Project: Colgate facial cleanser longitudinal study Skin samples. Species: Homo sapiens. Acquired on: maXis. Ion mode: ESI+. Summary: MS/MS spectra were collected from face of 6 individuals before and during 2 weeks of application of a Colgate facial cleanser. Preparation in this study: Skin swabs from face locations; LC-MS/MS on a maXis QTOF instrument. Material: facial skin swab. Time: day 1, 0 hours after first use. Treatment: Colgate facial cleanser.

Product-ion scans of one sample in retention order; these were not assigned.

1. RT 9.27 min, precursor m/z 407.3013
M (10-30%) at m/z 173.145 / 187.161 / 223.144 / 229.201 / 231.210 / 289.267 / 327.301 / 381.776.
S (30-70%) at m/z 163.146 / 177.161 / 179.183 / 185.131 / 207.135 / 257.232 / 405.180 / 405.372.
VS (>70%) at m/z 159.120.

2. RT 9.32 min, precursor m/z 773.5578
M (10-30%) at m/z 109.079 / 115.078 / 251.186 / 363.255 / 408.293 / 431.259 / 697.517 / 736.032.
S (30-70%) at m/z 233.178 / 235.200 / 291.214 / 336.206 / 425.315 / 771.672.
VS (>70%) at m/z 117.090 / 175.132 / 693.991 / 773.558.

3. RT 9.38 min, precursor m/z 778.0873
W (<10%) at m/z 225.932 / 227.198 / 233.176 / 283.267 / 292.222 / 317.947 / 327.978 / 337.946 / 349.260 / 357.963 / 429.950 / 561.980 / 737.040.
M (10-30%) at m/z 297.931 / 694.997 / 736.046 / 778.092.
VS (>70%) at m/z 693.993.

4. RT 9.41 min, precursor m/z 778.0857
W (<10%) at m/z 115.079 / 117.092 / 135.102 / 225.934 / 285.016 / 317.937 / 429.949 / 432.932 / 469.975 / 676.970.
M (10-30%) at m/z 449.953 / 541.967 / 561.971 / 695.011 / 737.041.
S (30-70%) at m/z 736.043 / 778.083.
VS (>70%) at m/z 693.989.

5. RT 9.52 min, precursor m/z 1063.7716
M (10-30%) at m/z 97.068 / 231.156 / 247.055 / 273.213 / 282.246 / 291.213 / 407.299 / 541.386 / 639.469 / 814.562 / 1043.665.
S (30-70%) at m/z 117.094 / 173.156 / 349.265 / 523.379 / 1063.766.
VS (>70%) at m/z 233.179 / 408.300.

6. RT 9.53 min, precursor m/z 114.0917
M (10-30%) at m/z 86.063 / 97.064.
VS (>70%) at m/z 114.093.

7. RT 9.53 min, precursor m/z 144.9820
W (<10%) at m/z 100.078 / 122.040.
M (10-30%) at m/z 103.955.
S (30-70%) at m/z 121.965.
VS (>70%) at m/z 144.981.

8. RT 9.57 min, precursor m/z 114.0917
W (<10%) at m/z 114.177 / 114.273.
M (10-30%) at m/z 114.027.
VS (>70%) at m/z 114.091.

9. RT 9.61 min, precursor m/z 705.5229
W (<10%) at m/z 101.096 / 115.075 / 118.094 / 159.138 / 176.137 / 234.178 / 350.262 / 407.300 / 465.344.
M (10-30%) at m/z 174.157 / 231.195 / 291.217 / 349.259.
S (30-70%) at m/z 115.112 / 175.133 / 233.175.
VS (>70%) at m/z 117.091 / 173.154.

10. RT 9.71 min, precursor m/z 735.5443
W (<10%) at m/z 101.096 / 115.076 / 176.136 / 234.180 / 249.204 / 289.239 / 465.344 / 523.384.
M (10-30%) at m/z 174.157 / 231.196 / 291.217 / 349.261 / 407.301.
S (30-70%) at m/z 115.112 / 117.091 / 175.133 / 233.175.
VS (>70%) at m/z 173.154.

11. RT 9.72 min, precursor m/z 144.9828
W (<10%) at m/z 100.075.
M (10-30%) at m/z 103.955 / 131.964.
VS (>70%) at m/z 121.966 / 144.981.

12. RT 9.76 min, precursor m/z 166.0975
M (10-30%) at m/z 124.086 / 147.935.
VS (>70%) at m/z 166.100.

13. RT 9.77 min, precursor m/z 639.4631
M (10-30%) at m/z 111.081 / 113.064 / 115.080 / 115.112 / 117.094 / 173.155 / 175.130 / 189.114 / 233.138 / 233.180 / 243.067 / 281.240 / 309.283 / 354.350 / 380.260 / 429.277 / 618.287.
VS (>70%) at m/z 637.498.

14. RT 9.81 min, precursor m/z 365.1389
M (10-30%) at m/z 95.085 / 123.078 / 151.155 / 166.099 / 173.159 / 191.119 / 195.126 / 203.138 / 225.150 / 265.077 / 268.185 / 289.140 / 289.216 / 307.165 / 358.991 / 363.300.
S (30-70%) at m/z 181.130.
VS (>70%) at m/z 365.137.

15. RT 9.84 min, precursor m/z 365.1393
W (<10%) at m/z 123.085 / 149.134 / 193.091 / 194.187 / 230.025 / 233.115 / 279.159 / 303.173 / 319.155 / 333.166 / 345.280 / 349.251 / 363.182 / 363.215.
M (10-30%) at m/z 109.105 / 113.066 / 193.125.
VS (>70%) at m/z 365.140.

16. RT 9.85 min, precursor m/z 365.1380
M (10-30%) at m/z 325.030.
S (30-70%) at m/z 87.040 / 95.081 / 97.102 / 125.089 / 163.071 / 169.050 / 198.910 / 217.149 / 243.095 / 247.135 / 335.200 / 361.849.
VS (>70%) at m/z 101.062 / 178.108 / 209.154 / 329.214 / 363.218.

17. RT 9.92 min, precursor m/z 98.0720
M (10-30%) at m/z 97.075.
VS (>70%) at m/z 98.072.

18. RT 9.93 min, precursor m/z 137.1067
M (10-30%) at m/z 95.064.
VS (>70%) at m/z 137.108.

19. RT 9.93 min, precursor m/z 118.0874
W (<10%) at m/z 105.114.
M (10-30%) at m/z 98.953.
VS (>70%) at m/z 118.089.

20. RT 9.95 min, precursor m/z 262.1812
W (<10%) at m/z 242.925.
M (10-30%) at m/z 95.061 / 189.094 / 202.837 / 237.894 / 255.056 / 257.111.
VS (>70%) at m/z 262.183.

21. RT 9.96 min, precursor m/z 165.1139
W (<10%) at m/z 84.964 / 118.971 / 119.966 / 153.955 / 162.000.
M (10-30%) at m/z 107.069 / 139.989 / 145.925.
VS (>70%) at m/z 165.117.

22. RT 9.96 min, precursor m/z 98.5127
W (<10%) at m/z 90.862.
M (10-30%) at m/z 77.994 / 78.997 / 96.013.
VS (>70%) at m/z 87.004 / 97.012.
